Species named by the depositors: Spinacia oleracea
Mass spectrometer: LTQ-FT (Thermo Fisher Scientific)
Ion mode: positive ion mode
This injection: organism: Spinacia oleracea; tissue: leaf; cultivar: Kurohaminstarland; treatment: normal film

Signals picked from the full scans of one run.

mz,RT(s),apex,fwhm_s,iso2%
1150.567,1627,2.6e4,7,-
825.429,1627,1.8e4,20,-
1151.545,1627,1.5e4,12,-
1189.705,1627,1.1e4,7,-
971.488,1627,1.1e4,12,-
823.342,1627,1.1e4,7,-
460.677,1627,1.0e4,17,-
987.481,1627,9.9e3,14,-
1189.567,1629,1.6e4,7,-
1252.600,1631,1.0e4,7,-
691.031,1633,2.0e4,15,-
1103.106,1633,1.8e4,7,-
1232.164,1633,1.6e4,11,-
1102.855,1633,1.6e4,7,-
691.007,1633,1.3e4,15,-
1382.008,1633,1.3e4,22,-
425.255,1633,1.2e4,15,-
309.998,1633,1.1e4,23,-
1103.606,1633,9.8e3,7,-
1232.013,1633,9.0e3,7,-
614.248,1635,2.1e4,15,-
552.826,1635,1.7e4,13,-
502.570,1635,1.2e4,13,-
460.690,1635,1.2e4,13,-
394.876,1635,1.0e4,11,-
249.206,1635,8.2e3,17,-
616.291,1636,1.6e4,9,-
308.001,1636,1.1e4,15,-
612.210,1638,1.1e4,54,-
266.233,1638,8.1e3,45,-
394.872,1640,1.3e4,24,-
460.682,1640,1.1e4,17,-
837.391,1640,9.6e3,9,-
934.782,1640,8.7e3,18,-
378.030,1640,8.6e3,86,-
1128.155,1640,8.1e3,9,-
469.354,1642,1.8e4,33,-
614.283,1642,1.5e4,7,-
1139.656,1642,1.3e4,14,-
394.895,1642,1.2e4,11,-
425.271,1642,1.0e4,13,-
816.183,1642,9.4e3,14,-
350.117,1644,2.5e4,30,-
541.282,1646,1.7e4,40,-
680.374,1646,1.5e4,9,-
308.001,1646,1.3e4,7,-
1252.599,1647,2.9e4,7,-
825.429,1647,2.5e4,9,-
1087.410,1647,2.4e4,16,-
957.471,1647,2.2e4,9,28
1253.577,1647,1.7e4,7,-
1109.007,1647,1.5e4,9,-
932.064,1647,1.4e4,11,-
551.353,1647,1.1e4,48,-
1088.246,1649,2.7e4,14,-
933.069,1649,2.7e4,16,-
825.393,1649,1.7e4,12,-
381.036,1649,1.4e4,46,-
1088.579,1649,1.1e4,23,-
309.998,1649,8.8e3,25,-
1087.242,1649,7.6e3,16,-
691.077,1651,1.5e4,14,-
789.793,1651,1.2e4,15,-
933.354,1651,1.1e4,23,-
816.309,1651,9.3e3,26,-
614.245,1653,2.0e4,14,-
552.822,1653,1.7e4,14,-
1382.008,1653,1.3e4,14,-
921.355,1653,1.3e4,31,-
1006.936,1653,1.0e4,12,-
839.368,1653,9.1e3,10,-
1105.618,1654,1.4e4,32,-
812.423,1654,8.0e3,8,-
816.435,1654,7.9e3,19,-
1130.374,1656,1.9e4,15,-
394.885,1656,1.3e4,19,-
394.897,1656,1.1e4,12,-
173.698,1656,9.6e3,8,-
502.604,1656,8.9e3,19,-
378.030,1656,8.4e3,33,-
691.061,1658,2.4e4,12,-
520.588,1658,2.1e4,10,-
174.035,1658,1.2e4,7,-
173.699,1658,1.1e4,12,-
425.274,1658,1.1e4,15,-
345.061,1658,1.0e4,10,-
347.072,1658,9.0e3,8,-
425.282,1658,8.4e3,17,-
552.844,1659,2.4e4,13,-
502.588,1659,1.9e4,15,-
552.836,1659,1.8e4,25,-
1105.656,1659,1.7e4,15,-
394.888,1659,1.4e4,19,-
261.048,1659,1.4e4,12,-
460.706,1659,1.2e4,12,-
368.562,1659,9.0e3,19,-
368.570,1659,8.7e3,10,-
614.269,1661,2.8e4,17,-
691.049,1661,2.8e4,15,-
1129.371,1661,2.6e4,15,-
789.766,1661,2.4e4,15,-
394.891,1661,1.9e4,10,-
425.265,1661,1.7e4,17,-
460.702,1661,1.6e4,15,-
368.565,1661,1.3e4,19,-
1070.459,1661,1.1e4,19,-
345.529,1661,8.7e3,10,-
249.206,1661,8.7e3,15,-
325.204,1661,7.6e3,12,-
350.117,1663,2.1e4,16,-
691.002,1663,1.8e4,12,-
541.283,1663,1.7e4,19,-
614.224,1663,1.6e4,7,-
789.715,1663,1.2e4,14,-
1071.463,1663,1.0e4,17,-
691.037,1664,2.1e4,17,-
1382.044,1664,1.7e4,41,-
839.373,1664,1.4e4,14,-
502.581,1664,1.3e4,41,-
839.409,1664,1.2e4,7,-
381.036,1664,1.1e4,16,-
1120.558,1666,3.0e4,7,-
1233.558,1666,1.1e4,14,-
614.259,1668,2.2e4,25,-
809.398,1668,8.9e3,23,-
502.576,1670,1.5e4,37,-
394.895,1671,1.5e4,13,-
460.710,1671,1.2e4,12,-
411.873,1671,8.9e3,8,-
649.396,1671,7.7e3,13,-
503.338,1673,2.7e4,11,-
1089.515,1673,2.2e4,10,27
825.429,1673,2.1e4,11,-
617.784,1673,1.8e4,10,-
1254.578,1673,9.7e3,10,-
952.133,1673,9.0e3,10,-
425.251,1673,8.7e3,17,-
691.041,1675,1.6e4,8,-
789.757,1675,1.3e4,10,-
425.261,1675,1.2e4,32,-
616.291,1677,1.4e4,9,-
309.998,1677,1.4e4,39,-
308.001,1679,1.4e4,40,-
502.560,1681,1.1e4,11,-
614.241,1683,1.8e4,21,-
425.245,1683,1.2e4,7,-
394.873,1683,1.2e4,7,-
1105.609,1683,1.1e4,13,-
1381.992,1683,1.1e4,9,-
921.346,1683,9.9e3,11,-
460.684,1683,9.4e3,38,-
998.257,1683,8.6e3,9,-
368.546,1683,7.9e3,24,-
600.296,1685,2.7e4,14,-
861.510,1685,2.1e4,9,-
502.567,1685,9.7e3,17,-
691.000,1685,8.1e3,14,-
541.616,1685,7.7e3,11,-
971.489,1686,2.4e4,9,16
661.360,1686,1.2e4,7,-
1121.532,1686,9.6e3,7,-
1362.181,1686,9.5e3,9,-
958.473,1686,8.3e3,7,-
350.117,1688,2.7e4,18,-
932.353,1688,1.1e4,22,-
691.059,1690,1.8e4,16,-
932.639,1690,1.6e4,33,-
552.850,1690,1.6e4,11,-
1088.237,1690,7.7e3,28,-
913.482,1692,1.1e4,9,-
460.698,1692,9.9e3,22,-
1075.534,1694,8.2e3,9,-
691.028,1695,2.0e4,11,-
1307.594,1695,1.9e4,9,-
789.742,1695,1.5e4,27,-
932.782,1695,1.4e4,29,-
308.001,1695,1.1e4,14,-
394.879,1697,1.3e4,13,-
425.254,1697,1.2e4,11,-
1105.625,1697,1.1e4,11,-
551.854,1697,8.4e3,33,-
350.117,1699,2.7e4,37,-
236.184,1699,2.3e4,25,-
1139.657,1701,1.5e4,33,29
309.998,1701,1.0e4,20,-
810.851,1701,7.9e3,7,-
469.354,1703,1.8e4,37,-
266.233,1703,7.7e3,15,-
789.759,1704,1.4e4,21,-
502.580,1704,9.2e3,10,-
1113.376,1706,8.8e3,8,-
691.055,1708,2.0e4,10,-
614.267,1708,2.0e4,27,-
789.773,1708,1.7e4,6,-
552.846,1708,1.6e4,10,-
394.892,1708,1.3e4,13,-
425.269,1708,1.2e4,10,-
502.589,1708,1.1e4,8,-
460.707,1708,1.1e4,6,-
810.791,1709,8.4e3,17,-
552.823,1711,1.8e4,17,-
502.568,1711,1.3e4,18,-
368.553,1711,1.1e4,13,-
823.377,1712,2.2e4,25,-
552.839,1712,1.9e4,15,-
502.582,1712,1.4e4,14,-
460.698,1712,1.3e4,29,-
382.030,1712,1.0e4,37,-
368.561,1712,8.5e3,17,-
267.558,1714,2.5e4,10,-
236.184,1714,2.2e4,13,-
614.247,1714,2.2e4,15,-
534.603,1714,2.0e4,9,-
1382.012,1714,1.4e4,10,-
1105.622,1714,1.3e4,8,-
921.358,1714,1.2e4,15,-
1077.466,1714,1.2e4,15,-
268.056,1714,1.0e4,10,-
1086.238,1714,8.3e3,9,-
378.030,1714,7.7e3,10,-
691.035,1716,2.0e4,10,-
394.880,1716,1.5e4,9,-
425.255,1716,1.2e4,12,-
460.690,1716,1.2e4,17,-
824.381,1718,1.1e4,23,-
381.036,1718,1.0e4,19,-
425.266,1718,8.4e3,7,-
593.115,1719,2.6e4,8,-
614.257,1721,1.9e4,14,-
1382.036,1721,1.2e4,26,-
612.209,1721,9.9e3,109,-
394.886,1723,1.4e4,23,-
425.261,1723,1.4e4,18,-
921.374,1723,1.2e4,25,-
805.330,1723,1.1e4,6,-
821.326,1723,9.2e3,6,-
691.049,1724,2.1e4,27,-
552.846,1724,1.7e4,12,-
789.772,1724,1.5e4,10,-
394.895,1724,1.5e4,6,-
502.588,1724,1.2e4,13,-
460.707,1724,1.0e4,12,-
1105.673,1724,1.0e4,10,-
368.568,1724,8.9e3,12,-
809.397,1726,1.7e4,19,-
691.064,1726,1.4e4,10,-
308.001,1728,1.2e4,33,-
1160.511,1729,1.1e4,7,-
368.552,1729,9.5e3,7,-
971.452,1731,2.4e4,20,26
1008.909,1731,1.0e4,9,-
552.830,1733,1.8e4,10,-
1202.027,1733,8.1e3,7,-
1201.692,1734,1.2e4,7,-
921.351,1734,1.1e4,26,-
521.094,1734,1.0e4,30,-
690.991,1736,1.8e4,9,-
614.217,1736,1.5e4,10,-
381.036,1736,1.1e4,53,-
425.232,1736,9.4e3,17,-
502.544,1736,9.0e3,9,-
970.151,1740,2.3e4,23,-
1426.654,1740,1.4e4,9,-
809.127,1740,1.0e4,21,-
350.117,1741,2.6e4,14,-
1042.894,1741,1.9e4,5,-
1042.727,1741,1.9e4,7,-
789.721,1741,1.6e4,14,-
1043.064,1741,1.6e4,7,-
1105.597,1741,1.1e4,14,-
1211.185,1741,1.1e4,18,-
394.867,1741,1.1e4,16,-
502.554,1741,1.0e4,20,-
693.108,1741,1.0e4,26,-
810.457,1741,9.8e3,14,-
425.240,1741,9.3e3,23,-
539.598,1741,9.2e3,85,-
368.545,1741,8.0e3,21,-
968.950,1743,3.1e4,18,-
614.232,1743,2.1e4,14,-
691.014,1743,2.1e4,11,-
552.819,1743,1.9e4,23,-
1211.436,1743,1.5e4,9,-
394.872,1743,1.4e4,23,-
502.562,1743,1.3e4,17,-
1381.990,1743,1.3e4,19,-
921.338,1743,1.3e4,11,-
425.246,1743,1.2e4,19,-
460.683,1743,1.1e4,26,-
269.801,1743,9.4e3,62,-
359.731,1743,7.6e3,25,-
692.824,1745,2.0e4,28,-
692.967,1745,1.5e4,12,-
1105.610,1745,1.2e4,26,-
269.327,1745,9.1e3,11,-
403.978,1745,9.0e3,14,-
404.062,1745,7.6e3,18,-
1307.596,1747,2.3e4,9,35
692.681,1747,1.7e4,25,-
692.537,1747,1.5e4,11,-
807.931,1747,1.2e4,23,-
815.789,1747,1.2e4,9,-
810.625,1747,1.1e4,19,-
816.288,1747,7.9e3,18,-
179.869,1747,7.8e3,46,-
970.353,1749,2.0e4,14,-
552.808,1749,1.1e4,20,-
815.956,1749,1.1e4,20,-
1012.771,1750,3.1e4,23,-
425.251,1750,1.3e4,12,-
1013.574,1752,2.2e4,21,-
502.589,1752,1.3e4,19,-
460.706,1752,1.1e4,25,-
723.981,1752,9.6e3,28,-
378.030,1752,8.8e3,52,-
816.945,1752,8.1e3,9,-
852.306,1752,8.0e3,25,-
394.877,1754,1.5e4,12,-
1382.017,1754,1.2e4,12,-
368.553,1754,1.0e4,21,-
724.125,1754,9.6e3,27,-
846.975,1754,8.0e3,12,-
852.475,1756,8.8e3,23,-
1266.465,1756,8.6e3,14,-
723.838,1756,8.5e3,16,-
551.854,1756,8.4e3,54,-
359.734,1756,8.2e3,78,-
614.258,1757,2.1e4,19,-
897.487,1757,1.7e4,7,-
552.833,1757,1.6e4,19,-
1076.566,1757,1.6e4,7,-
789.749,1757,1.5e4,16,-
439.358,1757,1.3e4,7,-
394.884,1757,1.3e4,9,-
1012.568,1757,1.2e4,12,-
724.267,1757,1.2e4,7,-
1059.538,1757,1.2e4,7,-
460.696,1757,1.1e4,18,-
425.259,1757,1.1e4,7,-
1277.585,1757,8.2e3,7,-
368.556,1757,8.0e3,34,-
308.001,1759,1.1e4,13,-
394.896,1759,8.8e3,16,-
723.695,1759,8.2e3,18,-
359.738,1759,7.7e3,71,-
691.067,1761,1.5e4,21,-
789.785,1761,1.3e4,27,-
502.598,1761,7.8e3,18,-
812.420,1763,1.1e4,47,-
614.283,1764,1.6e4,14,-
394.892,1764,1.1e4,21,-
368.566,1764,8.8e3,27,-
541.612,1764,7.6e3,23,-
236.184,1766,2.6e4,18,-
691.053,1766,1.9e4,19,-
614.271,1766,1.9e4,29,-
552.846,1766,1.7e4,21,-
425.268,1766,1.1e4,23,-
541.281,1768,2.2e4,22,-
611.288,1770,2.2e4,100,-
552.827,1770,1.7e4,18,-
1133.664,1770,9.2e3,7,-
394.875,1770,8.7e3,15,-
614.242,1772,1.4e4,9,-
552.819,1772,1.3e4,15,-
502.564,1772,9.7e3,11,-
607.131,1774,2.9e4,9,-
691.038,1776,1.9e4,22,-
552.834,1776,1.6e4,14,-
1382.044,1776,1.2e4,18,-
921.374,1776,1.1e4,11,-
502.581,1776,1.1e4,25,-
425.260,1776,1.0e4,13,-
394.883,1779,1.0e4,13,-
502.572,1781,1.1e4,32,-
308.001,1783,1.4e4,50,-
309.998,1783,1.3e4,110,-
1105.627,1783,1.2e4,16,-
1382.014,1783,1.1e4,16,-
807.382,1783,8.3e3,14,-
236.184,1784,2.4e4,12,-
614.268,1784,1.6e4,9,-
394.891,1784,1.1e4,14,-
460.703,1786,1.1e4,9,-
552.823,1788,1.4e4,13,-
460.689,1788,1.0e4,21,-
425.251,1788,1.0e4,20,-
541.282,1790,2.2e4,53,-
691.025,1790,1.7e4,9,-
614.277,1792,1.2e4,5,-
812.421,1792,1.1e4,33,-
844.645,1792,8.4e3,11,-
551.854,1797,8.3e3,36,-
236.184,1799,2.3e4,24,-
552.856,1799,1.2e4,16,-
789.786,1799,1.0e4,7,-
502.597,1799,9.8e3,12,-
1382.070,1801,1.1e4,9,-
1105.671,1801,1.0e4,9,-
921.402,1801,1.0e4,7,-
